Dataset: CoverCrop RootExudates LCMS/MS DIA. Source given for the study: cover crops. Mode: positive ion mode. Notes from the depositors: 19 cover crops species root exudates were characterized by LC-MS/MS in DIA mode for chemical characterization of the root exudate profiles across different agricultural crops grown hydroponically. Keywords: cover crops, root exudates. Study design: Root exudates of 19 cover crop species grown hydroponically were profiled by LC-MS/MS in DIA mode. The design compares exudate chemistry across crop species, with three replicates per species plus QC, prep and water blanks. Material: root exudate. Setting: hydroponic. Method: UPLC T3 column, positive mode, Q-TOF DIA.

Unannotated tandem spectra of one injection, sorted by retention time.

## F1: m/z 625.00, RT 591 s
(172.1698 100)
(411.0939 45)
(254.2483 35)
(515.2620 31)
(376.2935 18)
(279.0944 17)
(278.2481 16)
(566.3340 16)
(544.3213 16)
(201.0465 16)
(412.0940 14)
(382.2469 13)
(290.2484 11)
(319.2223 11)
(84.9598 10)
(173.1733 10)
(522.3065 10)
(588.3465 9)

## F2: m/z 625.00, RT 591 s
(172.1698 100)
(254.2483 35)
(411.0935 33)
(376.2933 19)
(515.2619 19)
(279.0940 13)
(201.0470 13)
(278.2489 13)
(412.0945 11)
(173.1734 11)
(290.2480 10)
(566.3343 10)
(319.2228 9)
(382.2464 9)
(371.1623 8)
(84.9601 8)
(588.3479 8)
(544.3215 8)

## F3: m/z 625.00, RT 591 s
(172.1700 100)
(254.2487 33)
(411.0937 24)
(376.2938 23)
(515.2623 16)
(279.0947 12)
(278.2491 12)
(201.0468 11)
(173.1735 10)
(290.2484 8)
(412.0948 8)
(319.2226 8)
(84.9598 7)
(382.2480 7)
(371.1636 6)
(566.3353 6)
(276.2332 6)
(255.2521 5)

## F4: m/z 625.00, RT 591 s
(172.1699 100)
(254.2486 35)
(376.2938 24)
(411.0944 22)
(515.2621 14)
(278.2490 13)
(201.0470 12)
(279.0940 12)
(290.2487 10)
(319.2220 9)
(173.1734 9)
(371.1638 8)
(412.0945 8)
(84.9597 8)
(276.2328 7)
(88.0759 6)
(497.2724 6)
(588.3469 5)

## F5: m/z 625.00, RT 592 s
(172.1698 100)
(254.2484 34)
(376.2937 27)
(411.0941 22)
(278.2483 16)
(515.2618 16)
(201.0476 15)
(279.0940 15)
(355.2459 12)
(290.2493 12)
(319.2227 12)
(84.9605 11)
(371.1631 10)
(173.1734 9)
(386.3782 8)
(276.2319 8)
(497.2728 7)
(304.3011 6)

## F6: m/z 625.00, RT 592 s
(172.1700 100)
(254.2483 35)
(376.2939 31)
(355.2455 27)
(278.2479 22)
(515.2620 20)
(411.0937 20)
(201.0464 20)
(279.0936 19)
(290.2483 17)
(319.2243 17)
(84.9602 15)
(371.1638 13)
(283.2243 11)
(386.3788 10)
(173.1735 10)
(276.2322 10)
(304.3006 9)

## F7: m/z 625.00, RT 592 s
(172.1698 100)
(355.2458 66)
(279.0949 36)
(201.0468 34)
(254.2487 34)
(376.2942 33)
(278.2472 33)
(515.2618 31)
(319.2232 27)
(290.2478 27)
(411.0937 23)
(371.1637 23)
(84.9597 23)
(283.2247 18)
(98.9621 15)
(276.2336 15)
(100.0761 14)
(386.3787 14)

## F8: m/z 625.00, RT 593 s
(355.2456 100)
(172.1702 61)
(201.0469 41)
(278.2478 41)
(279.0935 40)
(290.2479 34)
(319.2228 33)
(515.2620 31)
(84.9601 31)
(371.1642 29)
(254.2482 22)
(98.9624 20)
(376.2937 18)
(276.2321 18)
(283.2242 18)
(411.0940 17)
(100.0760 15)
(356.2480 15)

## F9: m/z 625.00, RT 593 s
(355.2459 100)
(278.2478 41)
(201.0472 34)
(279.0937 31)
(319.2223 31)
(290.2478 29)
(172.1703 27)
(84.9602 24)
(515.2630 24)
(371.1643 24)
(356.2512 17)
(276.2329 15)
(98.9615 15)
(283.2238 14)
(100.0756 14)
(503.3562 14)
(475.3067 13)
(264.2340 12)

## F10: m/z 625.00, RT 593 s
(355.2458 100)
(278.2478 41)
(279.0936 36)
(201.0471 36)
(290.2476 35)
(319.2230 34)
(84.9599 27)
(371.1626 26)
(515.2616 20)
(98.9624 19)
(276.2329 17)
(356.2485 17)
(283.2240 15)
(503.3544 15)
(100.0760 13)
(301.0753 12)
(475.3026 12)
(95.0856 11)

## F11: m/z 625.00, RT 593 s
(355.2459 100)
(278.2482 52)
(279.0947 45)
(319.2229 42)
(201.0471 40)
(290.2478 40)
(371.1638 32)
(84.9603 31)
(98.9622 23)
(503.3546 19)
(276.2331 18)
(356.2504 17)
(100.0756 16)
(301.0766 15)
(297.2278 14)
(515.2634 14)
(266.2491 14)
(497.2727 14)

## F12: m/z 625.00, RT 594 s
(355.2448 100)
(278.2485 64)
(279.0939 61)
(201.0473 57)
(319.2225 57)
(290.2480 54)
(371.1629 39)
(84.9599 39)
(98.9622 29)
(325.3107 29)
(503.3556 28)
(276.2326 27)
(100.0762 24)
(381.2157 24)
(497.2753 23)
(301.0766 20)
(288.2336 20)
(321.2385 20)

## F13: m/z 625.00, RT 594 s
(278.2482 100)
(355.2458 97)
(279.0939 85)
(319.2224 82)
(201.0472 80)
(290.2483 79)
(371.1641 64)
(84.9597 54)
(325.3105 53)
(381.2149 46)
(98.9619 46)
(503.3552 44)
(276.2328 37)
(399.2706 34)
(327.2515 33)
(497.2716 33)
(100.0760 31)
(95.0858 30)

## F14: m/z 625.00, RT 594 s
(278.2486 100)
(319.2236 90)
(279.0947 78)
(290.2480 78)
(201.0471 77)
(399.2723 75)
(325.3115 62)
(84.9603 60)
(371.1640 58)
(355.2449 51)
(381.2132 45)
(503.3564 45)
(98.9622 44)
(327.2520 44)
(377.1866 32)
(100.0762 32)
(276.2338 31)
(301.0768 30)

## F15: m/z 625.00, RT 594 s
(399.2723 100)
(278.2478 62)
(319.2233 52)
(279.0940 45)
(290.2483 44)
(201.0466 43)
(84.9600 33)
(371.1623 33)
(327.2499 31)
(381.2156 30)
(325.3111 29)
(503.3552 24)
(377.1854 24)
(98.9617 23)
(276.2331 22)
(409.2654 19)
(301.0768 17)
(400.2759 16)

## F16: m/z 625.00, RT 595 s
(399.2718 100)
(319.2231 40)
(278.2476 40)
(290.2481 33)
(201.0465 31)
(279.0936 31)
(327.2511 29)
(84.9598 21)
(400.2760 19)
(371.1639 19)
(377.1873 17)
(503.3543 17)
(381.2165 16)
(98.9617 15)
(325.3111 14)
(409.2654 14)
(100.0760 13)
(311.2960 12)

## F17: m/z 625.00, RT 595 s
(399.2718 100)
(327.2496 28)
(278.2474 26)
(319.2226 26)
(290.2488 25)
(279.0938 21)
(311.2946 20)
(201.0468 20)
(400.2754 18)
(84.9599 15)
(228.2325 14)
(371.1626 13)
(377.1855 12)
(98.9622 11)
(503.3548 11)
(439.2671 11)
(409.2655 10)
(519.3317 10)

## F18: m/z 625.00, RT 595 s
(399.2722 100)
(311.2947 41)
(327.2509 27)
(319.2230 22)
(278.2477 21)
(400.2755 20)
(228.2325 18)
(279.0935 18)
(290.2477 17)
(201.0469 17)
(444.4041 14)
(84.9602 11)
(409.2669 9)
(371.1625 9)
(98.9617 9)
(377.1866 8)
(439.2663 8)
(227.2013 8)

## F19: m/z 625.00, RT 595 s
(399.2718 100)
(311.2947 69)
(327.2502 26)
(444.4050 24)
(228.2330 23)
(319.2239 21)
(278.2488 21)
(400.2751 19)
(290.2484 17)
(201.0468 16)
(279.0944 15)
(312.2972 12)
(84.9596 11)
(409.2677 10)
(371.1639 9)
(98.9621 9)
(439.2679 8)
(519.3325 8)

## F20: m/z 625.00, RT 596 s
(311.2946 100)
(399.2719 98)
(444.4044 35)
(228.2325 27)
(327.2497 27)
(319.2235 24)
(278.2485 22)
(312.2983 20)
(400.2759 19)
(290.2482 18)
(279.0940 16)
(201.0473 14)
(324.3271 13)
(84.9601 10)
(98.9618 9)
(409.2657 9)
(371.1625 9)
(445.4083 8)

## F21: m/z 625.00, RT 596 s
(311.2944 100)
(399.2718 65)
(444.4044 35)
(228.2327 24)
(327.2504 23)
(312.2979 20)
(319.2238 18)
(278.2481 16)
(324.3261 15)
(290.2473 14)
(201.0476 13)
(400.2748 13)
(279.0935 11)
(409.2661 9)
(445.4084 8)
(84.9597 8)
(371.1629 6)
(98.9614 6)

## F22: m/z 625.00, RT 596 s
(311.2945 100)
(399.2716 50)
(444.4052 37)
(327.2503 24)
(319.2230 23)
(228.2328 22)
(312.2982 21)
(278.2488 18)
(324.3264 18)
(279.0940 14)
(290.2483 14)
(201.0467 14)
(443.2987 13)
(445.4091 10)
(409.2659 10)
(84.9593 8)
(400.2755 8)
(98.9621 7)

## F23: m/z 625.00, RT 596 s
(311.2948 100)
(399.2730 38)
(444.4053 36)
(443.2986 30)
(319.2237 27)
(327.2513 23)
(228.2329 22)
(278.2479 21)
(324.3269 18)
(312.2972 17)
(290.2482 17)
(279.0947 16)
(201.0466 16)
(409.2661 12)
(84.9602 11)
(445.4088 8)
(98.9622 8)
(563.3602 7)

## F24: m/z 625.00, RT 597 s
(311.2948 100)
(443.2981 70)
(319.2240 40)
(444.4054 33)
(278.2477 28)
(399.2725 27)
(327.2509 26)
(290.2481 25)
(324.3270 23)
(279.0937 21)
(201.0471 20)
(228.2325 19)
(312.2973 18)
(409.2677 18)
(444.3019 13)
(84.9598 13)
(563.3586 11)
(371.1643 10)

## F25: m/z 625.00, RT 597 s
(443.2981 100)
(311.2944 59)
(319.2236 40)
(278.2484 27)
(327.2507 23)
(444.3020 22)
(290.2480 21)
(444.4054 20)
(409.2654 19)
(279.0937 17)
(201.0466 16)
(324.3271 16)
(377.1873 13)
(399.2716 13)
(84.9596 12)
(228.2336 12)
(563.3606 11)
(227.2011 11)

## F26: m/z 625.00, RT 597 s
(443.2978 100)
(311.2947 28)
(319.2236 27)
(444.3016 22)
(278.2480 20)
(290.2479 19)
(327.2502 16)
(279.0931 15)
(201.0466 14)
(409.2655 14)
(377.1883 11)
(227.2009 10)
(324.3268 10)
(84.9599 10)
(563.3622 9)
(444.4048 9)
(117.0920 8)
(98.9615 8)

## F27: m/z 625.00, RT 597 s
(443.2978 100)
(444.3016 23)
(319.2242 22)
(278.2487 17)
(290.2479 16)
(327.2507 14)
(311.2945 14)
(201.0463 12)
(409.2650 12)
(279.0941 12)
(227.2010 10)
(84.9599 8)
(563.3613 8)
(377.1862 7)
(371.2767 7)
(324.3275 6)
(98.9614 6)
(607.3828 6)

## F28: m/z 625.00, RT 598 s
(443.2983 100)
(444.3013 21)
(319.2242 21)
(278.2484 16)
(290.2482 13)
(327.2509 13)
(201.0468 12)
(279.0937 12)
(409.2660 11)
(227.2009 10)
(487.3242 9)
(311.2948 8)
(371.2777 8)
(371.1643 8)
(84.9604 7)
(563.3602 7)
(98.9617 6)
(377.1863 6)

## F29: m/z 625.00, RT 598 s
(443.2981 100)
(487.3248 22)
(444.3015 21)
(319.2242 21)
(278.2481 17)
(290.2484 16)
(279.0938 16)
(327.2508 14)
(409.2667 14)
(201.0468 13)
(227.2009 12)
(371.2763 12)
(339.1592 10)
(371.1634 10)
(84.9600 9)
(98.9616 8)
(311.2950 7)
(607.3837 7)

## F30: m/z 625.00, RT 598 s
(443.2981 100)
(487.3237 49)
(319.2234 24)
(278.2477 24)
(444.3017 20)
(371.2763 19)
(279.0943 18)
(409.2654 18)
(327.2499 18)
(290.2473 18)
(201.0466 18)
(339.1578 17)
(227.2014 16)
(371.1630 14)
(324.3262 13)
(84.9598 10)
(488.3293 10)
(98.9615 10)
